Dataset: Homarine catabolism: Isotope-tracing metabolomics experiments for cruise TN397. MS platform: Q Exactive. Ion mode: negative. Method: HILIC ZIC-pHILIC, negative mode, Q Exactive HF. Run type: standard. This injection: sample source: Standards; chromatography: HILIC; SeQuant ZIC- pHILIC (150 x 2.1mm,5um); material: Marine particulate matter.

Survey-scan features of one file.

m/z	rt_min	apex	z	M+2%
93.008	6.62	8.3e5	-	-
201.078	6.62	8.3e5	-	-
178.062	6.62	8.2e5	-	-
216.089	6.62	8.1e5	-	-
116.024	6.62	8.1e5	-	-
187.062	6.62	7.6e5	-	-
174.078	6.62	7.6e5	-	-
117.020	6.62	7.5e5	-	-
185.083	6.62	7.2e5	-	-
173.046	6.62	7.1e5	-	-
174.067	6.62	7.0e5	-	-
151.062	6.62	6.9e5	-	-
146.035	6.62	6.7e5	-	-
162.078	6.62	6.7e5	-	-
210.078	6.62	6.6e5	-	-
160.051	6.62	6.4e5	-	-
191.093	6.62	6.4e5	-	-
119.048	6.62	6.2e5	-	-
94.029	6.62	6.1e5	-	-
218.105	6.62	6.0e5	-	-
164.082	6.62	5.9e5	-	-
125.035	6.62	5.9e5	-	-
148.062	6.62	5.8e5	-	-
94.004	6.62	5.8e5	-	-
152.046	6.62	5.7e5	-	-
204.089	6.62	5.7e5	-	-
110.071	6.62	5.7e5	-	-
137.046	6.62	5.5e5	-	-
139.050	6.62	5.5e5	-	-
98.024	6.62	5.4e5	-	-
84.019	6.62	5.4e5	-	-
241.084	6.62	5.4e5	-	-
203.093	6.62	5.3e5	-	-
89.013	6.62	5.2e5	-	-
104.024	6.62	5.1e5	-	-
107.035	6.76	1.6e7	1	-
83.024	6.76	8.3e6	1	-
132.056	6.76	5.2e6	1	2
61.987	6.76	5.0e6	-	-
121.051	6.76	4.4e6	1	-
145.051	6.76	3.7e6	1	4
120.056	6.76	3.3e6	1	8
134.035	6.76	2.6e6	1	-
131.035	6.76	2.5e6	-	-
148.051	6.76	2.4e6	1	-
133.051	6.76	2.3e6	1	17
66.009	6.76	2.2e6	-	-
163.062	6.76	2.1e6	-	-
136.051	6.76	2.1e6	1	-
122.035	6.76	1.9e6	-	-
105.045	6.76	1.9e6	-	-
124.051	6.76	1.8e6	-	-
147.067	6.76	1.6e6	-	-
171.067	6.76	1.6e6	1	-
175.062	6.76	1.6e6	-	-
157.051	6.76	1.6e6	1	-
135.067	6.76	1.4e6	-	-
150.067	6.76	1.3e6	-	-
159.067	6.76	1.3e6	-	-
95.024	6.76	1.3e6	-	-
90.009	6.76	1.2e6	-	-
108.056	6.76	1.1e6	-	-
177.078	6.76	1.0e6	-	-
108.019	6.76	1.0e6	-	-
146.072	6.76	8.9e5	-	-
134.071	6.76	8.9e5	-	-
138.066	6.76	8.9e5	-	-
189.078	6.76	8.8e5	-	-
149.046	6.76	8.7e5	-	-
186.078	6.76	8.6e5	-	-
202.073	6.76	8.6e5	-	-
173.083	6.76	8.4e5	-	-
162.067	6.76	8.4e5	-	-
200.094	6.76	8.3e5	-	-
61.001	6.76	8.1e5	-	-
160.062	6.76	8.1e5	-	-
179.057	6.76	7.4e5	-	-
172.062	6.76	7.3e5	-	-
225.089	6.76	7.1e5	-	-
148.062	6.76	6.1e5	-	-
84.019	6.76	6.0e5	-	-
198.078	6.76	5.8e5	-	-
178.062	6.76	5.7e5	-	-
161.046	6.76	5.6e5	-	-
67.029	6.76	5.5e5	-	-
144.056	6.76	5.5e5	-	-
135.030	7.14	3.2e6	1	-
61.987	7.25	2.9e6	-	-
130.086	7.30	1.7e6	1	-
74.024	7.34	5.5e5	-	-
328.046	7.36	3.1e6	1	-
116.034	7.36	2.6e6	1	-
122.024	7.36	9.7e5	-	-
61.017	7.45	5.7e5	-	-
61.987	7.54	2.8e6	-	-
61.017	7.60	5.4e5	-	-
124.990	7.62	1.5e7	1	4
83.024	7.62	2.1e6	-	-
110.035	7.63	8.3e5	-	-
80.964	7.77	9.7e5	-	-
107.035	7.87	3.0e6	1	-
121.051	7.87	8.1e5	-	-
134.035	7.87	5.1e5	1	-
132.056	7.88	1.5e6	1	3
145.051	7.88	8.5e5	1	7
131.035	7.88	6.5e5	-	-
133.051	7.88	6.2e5	1	-
148.051	7.88	5.4e5	1	-
292.104	7.90	1.4e6	1	2
80.964	7.90	9.1e5	-	-
61.996	7.90	5.4e5	-	-
61.987	8.02	2.7e6	-	-
61.987	8.14	2.7e6	-	-
266.090	8.19	3.3e6	1	-
121.050	8.19	1.6e6	1	-
61.987	8.34	2.8e6	-	-
80.964	8.37	8.3e5	-	-
92.024	8.45	5.7e5	-	-
61.987	8.51	2.5e6	-	-
138.022	8.56	6.2e6	1	4
242.078	8.78	2.0e6	-	-
61.987	8.84	2.3e6	-	-
80.964	8.90	8.6e5	-	-
80.964	8.95	8.8e5	-	-
155.001	8.96	1.5e7	1	5
80.964	9.07	8.1e5	-	-
61.987	9.14	2.4e6	-	-
293.115	9.17	2.6e6	1	2
61.017	9.17	5.4e5	-	-
80.964	9.19	8.9e5	-	-
182.012	9.27	5.5e5	-	-
256.060	9.50	7.9e5	1	38
61.987	9.62	2.2e6	-	-
61.996	9.65	5.6e5	-	-
154.017	9.68	6.1e6	1	-
282.085	9.71	1.6e6	1	-
92.024	9.79	7.4e5	-	-
105.045	9.79	5.2e5	-	-
92.024	10.00	7.1e5	-	-
76.969	10.03	5.5e5	-	-
141.066	10.09	2.6e6	-	-
80.964	10.09	8.5e5	-	-
61.987	10.12	2.0e6	-	-
135.029	10.18	8.3e6	1	-
61.017	10.24	5.4e5	-	-
92.024	10.30	8.3e5	-	-
239.115	10.41	1.6e6	-	-
90.970	10.41	6.1e5	-	-
253.093	10.44	2.1e6	1	-
61.996	10.44	5.8e5	-	-
160.061	10.45	4.7e6	1	-
142.050	10.45	6.4e5	1	-
61.017	10.61	7.0e5	-	-
124.006	10.64	7.8e6	1	4
107.035	10.68	3.3e6	1	-
132.056	10.68	1.6e6	1	3
92.024	10.68	1.2e6	-	-
65.013	10.68	1.2e6	-	-
68.013	10.68	1.0e6	-	-
136.051	10.68	8.7e5	1	-
120.056	10.68	7.1e5	1	-
163.062	10.68	7.0e5	1	-
66.009	10.68	6.9e5	-	-
122.035	10.68	6.8e5	-	-
134.035	10.68	6.8e5	-	-
82.029	10.68	6.6e5	-	-
133.051	10.68	6.3e5	1	24
157.051	10.68	6.1e5	-	-
123.055	10.68	5.6e5	-	-
95.024	10.68	5.5e5	-	-
107.043	10.68	5.3e5	1	13
110.035	10.68	5.2e5	-	-
145.051	10.70	1.1e6	-	-
121.051	10.70	9.0e5	-	-
131.035	10.70	7.5e5	1	-
80.964	10.74	1.1e6	-	-
61.987	10.76	2.1e6	-	-
181.071	10.83	4.7e6	1	1
61.996	10.93	5.1e5	-	-
94.980	10.94	8.7e6	-	-
90.970	10.94	5.9e5	-	-
95.979	10.94	5.2e5	-	-
172.957	11.00	9.8e5	-	-
139.960	11.16	1.4e6	1	-
90.970	11.16	7.1e5	-	-
61.987	11.30	1.9e6	-	-
90.970	11.30	6.5e5	-	-
195.051	11.31	2.7e6	1	-
132.056	11.31	1.1e6	-	-
76.969	11.36	5.2e5	-	-
154.017	11.50	5.4e6	-	-
61.987	11.53	1.9e6	-	-
61.987	11.59	1.7e6	-	-
125.017	11.60	5.6e5	-	-
90.970	11.65	7.2e5	-	-
61.987	11.76	1.6e6	-	-
80.964	11.85	9.7e5	-	-
90.970	11.87	8.6e5	-	-
120.056	11.87	6.6e5	-	-
61.987	11.88	2.0e6	-	-
